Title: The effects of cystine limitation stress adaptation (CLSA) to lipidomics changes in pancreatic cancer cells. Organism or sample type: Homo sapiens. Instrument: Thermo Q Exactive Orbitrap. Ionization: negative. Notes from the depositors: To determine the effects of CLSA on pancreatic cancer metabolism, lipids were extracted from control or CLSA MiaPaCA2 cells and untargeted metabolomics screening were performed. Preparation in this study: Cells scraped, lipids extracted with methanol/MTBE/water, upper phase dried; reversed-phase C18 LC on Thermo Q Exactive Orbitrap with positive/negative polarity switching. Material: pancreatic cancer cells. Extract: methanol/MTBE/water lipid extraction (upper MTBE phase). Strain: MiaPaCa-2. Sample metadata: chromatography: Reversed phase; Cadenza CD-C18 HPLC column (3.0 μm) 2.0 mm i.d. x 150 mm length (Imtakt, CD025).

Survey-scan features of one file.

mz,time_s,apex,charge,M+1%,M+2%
341.1244,648,7.3e4,-,-,-
232.9448,648,7.1e4,-,-,-
535.2760,648,6.7e4,-,-,-
382.1362,648,6.6e4,-,-,-
355.1408,648,6.4e4,-,-,-
269.1396,648,6.4e4,-,-,-
334.1233,648,6.3e4,-,-,-
299.1867,648,5.9e4,-,-,-
385.1881,648,5.6e4,-,-,-
522.2201,648,5.3e4,-,-,-
248.0860,648,4.7e4,-,-,-
227.1295,651,1.8e5,-,-,-
357.2803,651,1.8e5,-,-,-
377.1823,651,1.4e5,-,-,-
343.1765,651,1.4e5,-,-,-
233.1034,651,1.4e5,-,-,-
407.1566,651,1.2e5,-,-,-
253.1447,651,1.2e5,-,-,-
257.0668,651,1.0e5,-,-,-
313.2387,651,1.0e5,-,-,-
470.1883,651,1.0e5,-,-,-
331.1037,651,9.0e4,-,-,-
419.2291,651,8.6e4,-,-,-
349.1873,651,7.9e4,-,-,-
399.1666,651,7.3e4,-,-,-
381.1750,654,3.2e5,-,-,-
385.1507,654,1.2e5,-,-,-
197.9638,654,1.1e5,-,-,-
387.0269,654,1.1e5,-,-,-
160.9746,654,1.0e5,-,-,-
261.1343,654,9.7e4,-,-,-
289.1659,654,8.2e4,-,-,-
426.1726,657,3.2e5,-,-,-
243.1967,657,8.5e4,-,-,-
301.1660,657,8.1e4,-,-,-
276.0349,660,1.0e5,-,-,-
212.9998,660,8.0e4,-,-,-
584.2579,660,5.1e4,-,-,-
563.2726,662,5.7e4,-,-,-
433.3330,665,7.9e4,-,-,-
451.0392,665,5.2e4,-,-,-
505.1385,665,4.8e4,-,-,-
333.0183,669,7.2e4,-,-,-
378.9187,669,6.2e4,-,-,-
271.1552,669,4.9e4,-,-,-
492.2094,669,4.7e4,-,-,-
461.1660,671,5.9e4,-,-,-
172.0988,671,5.7e4,-,-,-
277.1448,671,5.3e4,-,-,-
254.9393,671,4.9e4,-,-,-
162.0206,671,4.6e4,-,-,-
443.1543,673,7.7e4,-,-,-
424.1830,673,6.3e4,-,-,-
174.0860,673,6.0e4,-,-,-
257.0057,673,5.7e4,-,-,-
359.0966,673,5.3e4,-,-,-
341.2702,673,5.2e4,-,-,-
405.1404,673,5.2e4,-,-,-
434.1674,673,5.1e4,-,-,-
239.0152,673,4.7e4,-,-,-
256.9554,673,4.6e4,-,-,-
459.1492,674,9.7e4,-,-,-
371.0965,674,8.3e4,-,-,-
387.1287,674,7.4e4,-,-,-
338.1096,674,7.1e4,-,-,-
480.2089,674,6.6e4,-,-,-
403.1232,674,6.6e4,-,-,-
389.1072,674,5.9e4,-,-,-
336.1303,674,5.8e4,-,-,-
230.0286,674,5.8e4,-,-,-
438.1624,674,5.2e4,-,-,-
471.1491,674,4.9e4,-,-,-
153.0203,674,4.8e4,-,-,-
477.3438,676,2.4e5,1,38,-
429.1389,676,1.1e5,-,-,-
401.1072,676,1.0e5,-,-,-
380.1565,676,9.4e4,-,-,-
373.1124,676,7.6e4,-,-,-
387.0915,676,6.2e4,-,-,-
471.1863,676,5.0e4,-,-,-
517.1912,676,5.0e4,-,-,-
335.0140,676,5.0e4,-,-,-
146.9669,677,3.5e5,-,-,-
445.1335,677,7.0e4,-,-,-
420.1517,677,5.9e4,-,-,-
417.1396,677,5.8e4,-,-,-
450.1986,677,5.2e4,-,-,-
415.1231,679,5.9e4,-,-,-
186.1143,679,5.7e4,-,-,-
465.0183,679,4.6e4,-,-,-
455.0143,680,6.2e4,-,-,-
255.1604,680,4.8e4,-,-,-
381.1774,682,6.0e4,-,-,-
144.9244,687,4.4e5,-,-,-
584.4182,687,3.3e5,-,-,-
447.3332,687,1.4e5,-,-,-
538.4114,687,1.3e5,-,-,-
361.1872,687,5.6e4,-,-,-
335.1715,687,5.3e4,-,-,-
423.0081,687,5.3e4,-,-,-
429.3228,690,2.4e5,-,-,-
341.0047,690,1.2e5,-,-,-
323.0906,690,5.4e4,-,-,-
393.2783,693,4.6e5,-,-,-
420.2973,693,2.7e5,-,-,-
471.2947,693,1.8e5,-,-,-
395.2751,693,1.4e5,-,-,-
431.2992,693,1.1e5,-,-,-
211.1346,693,6.2e4,-,-,-
328.9041,693,5.9e4,-,-,-
381.1327,693,5.3e4,-,-,-
369.0361,695,7.2e4,-,-,-
339.0089,695,5.3e4,-,-,-
583.2620,695,5.2e4,-,-,-
301.1660,698,5.9e4,-,-,-
216.0136,700,6.3e4,-,-,-
315.2545,702,1.0e5,-,-,-
503.1754,702,8.5e4,-,-,-
508.3778,702,8.1e4,-,-,-
478.3307,705,1.8e5,-,-,-
397.3331,705,9.0e4,-,-,-
575.2723,705,6.2e4,-,-,-
405.0174,708,8.5e4,-,-,-
227.0546,708,6.5e4,-,-,-
545.2227,708,5.8e4,-,-,-
230.9866,710,9.8e4,-,-,-
531.2076,710,8.5e4,-,-,-
275.1501,710,7.0e4,-,-,-
153.0202,710,6.3e4,-,-,-
577.2511,710,6.3e4,-,-,-
365.1462,710,5.8e4,-,-,-
453.1983,710,5.5e4,-,-,-
304.1124,710,5.3e4,-,-,-
447.0278,710,4.6e4,-,-,-
189.0776,712,1.4e5,-,-,-
213.0386,712,1.3e5,-,-,-
463.1826,712,1.1e5,-,-,-
255.0265,712,1.1e5,-,-,-
367.2648,712,1.1e5,-,-,-
331.1765,712,1.1e5,-,-,-
216.0963,712,1.1e5,-,-,-
245.1396,712,1.0e5,-,-,-
255.1240,712,1.0e5,-,-,-
417.2137,712,9.0e4,-,-,-
355.1403,712,8.3e4,-,-,-
451.2190,712,8.1e4,-,-,-
233.0671,712,5.7e4,-,-,-
501.2347,712,5.7e4,-,-,-
259.0823,715,4.0e5,-,-,-
389.1823,715,3.8e5,-,-,-
243.0876,715,3.7e5,-,-,-
299.1139,715,3.6e5,-,-,-
159.9765,715,3.3e5,-,-,-
143.0359,715,3.1e5,-,-,-
203.0568,715,3.0e5,-,-,-
477.2347,715,2.8e5,-,-,-
283.1188,715,2.5e5,-,-,-
401.1823,715,2.5e5,-,-,-
185.0462,715,2.3e5,-,-,-
433.1723,715,2.2e5,-,-,-
429.3230,715,2.1e5,-,-,-
505.2295,715,2.0e5,-,-,-
357.1558,715,1.9e5,-,-,-
535.2394,715,1.9e5,-,-,-
239.1293,715,1.8e5,-,-,-
375.1301,715,1.7e5,-,-,-
505.2658,715,1.6e5,-,-,-
156.9818,715,1.6e5,-,-,-
545.3691,715,1.4e5,-,-,-
160.0705,715,1.4e5,-,-,-
473.2827,715,1.4e5,-,-,-
241.1449,715,1.4e5,-,-,-
431.2294,715,1.4e5,-,-,-
283.1916,715,1.4e5,-,-,-
192.9294,715,1.4e5,-,-,-
794.9553,715,1.4e5,-,-,-
489.2345,715,1.3e5,-,-,-
188.1016,715,1.3e5,-,-,-
419.0331,715,1.3e5,-,-,-
285.2073,715,1.3e5,-,-,-
473.2400,715,7.4e4,-,-,-
744.9574,715,7.2e4,-,-,-
361.1872,715,7.0e4,-,-,-
429.2136,715,5.5e4,-,-,-
478.8741,715,5.5e4,-,-,-
341.0865,715,5.5e4,-,-,-
371.1350,715,5.5e4,-,-,-
306.1279,715,5.2e4,-,-,-
248.0859,715,5.2e4,-,-,-
523.2395,715,5.2e4,-,-,-
609.2792,715,5.0e4,-,-,-
357.1923,715,5.0e4,-,-,-
427.3435,715,4.9e4,-,-,-
395.1931,715,4.7e4,-,-,-
187.0619,718,5.5e5,-,-,-
445.3175,718,5.2e5,-,-,-
261.0979,718,4.6e5,-,-,-
722.6025,718,4.4e5,-,-,-
503.3591,718,4.2e5,-,-,-
301.1296,718,4.1e5,-,-,-
463.2192,718,4.1e5,1,18,-
341.2700,718,4.0e5,-,-,-
493.2294,718,3.9e5,-,-,-
407.1928,718,3.9e5,-,-,-
217.0722,718,3.5e5,-,-,-
405.1774,718,3.4e5,-,-,-
175.0619,718,3.2e5,-,-,-
229.1084,718,3.1e5,-,-,-
204.9737,718,3.1e5,-,-,-
391.1978,718,3.0e5,-,-,-
255.0876,718,2.9e5,-,-,-
229.0720,718,2.8e5,-,-,-
517.3749,718,2.5e5,-,-,-
531.3540,718,2.5e5,-,-,-
521.2605,718,2.5e5,1,24,-
481.2296,718,2.4e5,-,-,-
502.2237,718,2.3e5,-,-,-
433.2086,718,2.3e5,-,-,-
217.1087,718,2.3e5,-,-,-
384.9359,718,2.2e5,-,-,-
389.1458,718,2.1e5,-,-,-
349.1508,718,2.1e5,-,-,-
431.2993,718,2.1e5,-,-,-
232.9447,718,2.0e5,-,-,-
155.0723,718,2.0e5,-,-,-
332.9223,718,2.0e5,-,-,-
381.3378,718,2.0e5,-,-,-
203.0932,718,2.0e5,-,-,-
375.2031,718,1.9e5,-,-,-
189.0412,718,1.9e5,-,-,-
407.1568,718,1.9e5,-,-,-
164.9578,718,1.8e5,-,-,-
515.3590,718,1.8e5,-,-,-
301.1660,718,1.8e5,-,-,-
437.2035,718,1.8e5,-,-,-
423.1880,718,1.7e5,-,-,-
231.1241,718,1.7e5,-,-,-
241.0722,718,1.7e5,-,-,-
274.1013,718,1.7e5,-,-,-
519.2450,718,1.6e5,-,-,-
465.2347,718,1.6e5,-,-,-
155.0359,718,1.4e5,-,-,-
279.1088,718,9.8e4,-,-,-
285.1712,718,9.3e4,-,-,-
405.2134,718,8.6e4,-,-,-
259.1551,718,7.5e4,-,-,-
319.0026,718,7.3e4,-,-,-
190.0154,718,7.0e4,-,-,-
311.2231,718,6.7e4,-,-,-
297.1346,718,6.3e4,-,-,-
419.2295,718,6.2e4,-,-,-
293.1761,718,6.2e4,-,-,-
154.9969,718,6.2e4,-,-,-
565.2878,718,5.7e4,-,-,-
491.2503,718,5.7e4,-,-,-
195.0670,718,5.6e4,-,-,-
271.1551,718,5.3e4,-,-,-
348.1389,718,5.0e4,-,-,-
471.2946,720,3.7e5,-,-,-
213.0774,720,3.4e5,-,-,-
479.2139,720,3.1e5,-,-,-
537.2552,720,2.6e5,1,18,-
229.1449,720,2.2e5,-,-,-
227.1294,720,2.1e5,-,-,-
197.0826,720,2.1e5,-,-,-
176.9988,720,1.8e5,-,-,-
301.0931,720,1.7e5,-,-,-
299.1502,720,1.7e5,-,-,-
313.1296,720,1.6e5,-,-,-
291.1451,720,1.6e5,-,-,-
421.2086,720,1.4e5,-,-,-
465.1983,720,1.4e5,-,-,-
415.1979,720,1.4e5,-,-,-
435.2241,720,1.4e5,-,-,-
169.0878,720,1.4e5,-,-,-
365.1823,720,1.3e5,-,-,-
291.1088,720,1.3e5,-,-,-
451.1825,720,1.3e5,-,-,-
287.1502,720,1.3e5,-,-,-
371.1716,720,1.3e5,-,-,-
561.2566,720,1.3e5,-,-,-
577.2882,720,1.2e5,-,-,-
315.1818,720,8.9e4,-,-,-
579.3035,720,7.5e4,-,-,-
376.1700,720,6.4e4,-,-,-
369.1562,720,5.5e4,-,-,-
399.1665,720,5.5e4,-,-,-
351.1663,720,5.0e4,-,-,-
165.0565,720,4.7e4,-,-,-
209.0047,722,1.8e5,-,-,-
253.1085,722,1.6e5,-,-,-
269.1395,722,1.5e5,-,-,-
459.2241,722,1.4e5,-,-,-
503.2499,722,1.4e5,-,-,-
305.1608,722,1.3e5,-,-,-
269.1030,722,1.2e5,-,-,-
472.8825,722,1.1e5,-,-,-
521.2240,722,1.0e5,-,-,-
225.1138,722,1.0e5,-,-,-
277.1294,722,9.6e4,-,-,-
327.1451,722,9.6e4,-,-,-
362.1544,722,9.2e4,-,-,-
357.1186,722,9.2e4,-,-,-
255.1968,722,9.1e4,-,-,-
211.0618,722,8.5e4,-,-,-
289.0117,722,5.2e4,-,-,-
258.1065,722,4.6e4,-,-,-
146.9669,725,3.1e5,-,-,-
241.1814,725,6.7e4,-,-,-
349.0132,725,6.5e4,-,-,-
249.0982,725,5.3e4,-,-,-
457.2083,727,4.8e4,-,-,-
778.4932,730,1.0e5,-,-,-
387.0266,730,7.4e4,-,-,-
369.0360,730,5.4e4,-,-,-
144.9244,732,3.5e5,-,-,-
377.2737,732,2.4e5,-,-,-
469.0298,732,7.1e4,-,-,-
559.2407,732,5.5e4,-,-,-
299.9194,735,3.0e5,-,-,-
189.9323,735,1.2e5,-,-,-
260.9163,735,6.2e4,-,-,-
433.3361,735,6.1e4,-,-,-
494.2254,735,6.1e4,-,-,-
394.9764,735,5.5e4,-,-,-
519.0269,735,5.0e4,-,-,-
154.0155,735,4.7e4,-,-,-
355.2860,738,1.9e5,-,-,-
269.2486,738,1.7e5,-,-,-
315.2545,738,1.3e5,-,-,-
159.0083,738,6.5e4,-,-,-
215.1657,738,5.6e4,-,-,-
482.1882,738,5.5e4,-,-,-
221.0672,738,5.4e4,-,-,-
341.1611,738,5.3e4,-,-,-
501.1966,738,5.0e4,-,-,-
495.2451,741,4.8e4,-,-,-
385.1123,744,1.2e5,-,-,-
669.4607,744,1.0e5,-,-,-
373.1129,744,7.3e4,-,-,-
496.2042,744,4.8e4,-,-,-
501.0363,744,4.6e4,-,-,-
447.1499,745,6.7e4,-,-,-
247.0010,745,4.9e4,-,-,-
579.2672,745,4.7e4,-,-,-
459.1493,748,7.4e4,-,-,-
153.0203,748,5.0e4,-,-,-
385.1873,748,5.0e4,-,-,-
405.1407,748,5.0e4,-,-,-
264.9919,748,4.8e4,-,-,-
257.1761,750,8.3e4,-,-,-
420.1515,750,7.0e4,-,-,-
464.1779,750,6.2e4,-,-,-
531.2072,750,6.0e4,-,-,-
283.0804,750,6.0e4,-,-,-
508.2042,750,6.0e4,-,-,-
607.2983,750,6.0e4,-,-,-
517.1914,750,5.7e4,-,-,-
533.2920,751,2.8e5,1,37,-
601.2806,751,1.6e5,-,-,-
620.5037,751,7.5e4,-,-,-
183.1033,751,5.2e4,-,-,-
605.2449,751,4.7e4,-,-,-
413.3278,754,1.5e5,-,-,-
355.2858,754,1.0e5,-,-,-
204.9572,754,8.4e4,-,-,-
371.1349,754,7.2e4,-,-,-
515.2126,754,5.2e4,-,-,-
550.2819,754,5.1e4,-,-,-
359.2960,756,2.7e5,-,-,-
462.3266,756,1.1e5,-,-,-
263.0772,756,7.5e4,-,-,-
549.2177,756,6.5e4,-,-,-
303.0078,756,6.2e4,-,-,-
457.1703,756,4.9e4,-,-,-
529.2284,756,4.9e4,-,-,-
580.3999,759,3.5e5,1,32,-
834.5541,759,1.1e5,-,-,-
279.1087,759,4.8e4,-,-,-
729.1818,761,1.3e5,1,49,-
213.0386,761,1.0e5,-,-,-
190.9291,761,8.7e4,-,-,-
271.1552,761,5.2e4,-,-,-
561.2567,764,4.7e4,-,-,-
391.0017,765,6.0e4,-,-,-
172.0706,765,4.9e4,-,-,-
513.3799,767,7.7e4,-,-,-
523.2396,767,5.2e4,-,-,-
473.1651,770,6.2e4,-,-,-
583.2623,770,5.5e4,-,-,-
277.1447,770,4.7e4,-,-,-
321.0185,770,4.6e4,-,-,-
471.1860,772,5.5e4,-,-,-
401.0060,772,4.8e4,-,-,-
313.1660,772,4.7e4,-,-,-
411.3486,774,1.0e5,-,-,-
518.3617,774,8.3e4,-,-,-
396.1517,774,7.8e4,-,-,-
216.0136,774,6.2e4,-,-,-
256.9555,774,5.0e4,-,-,-
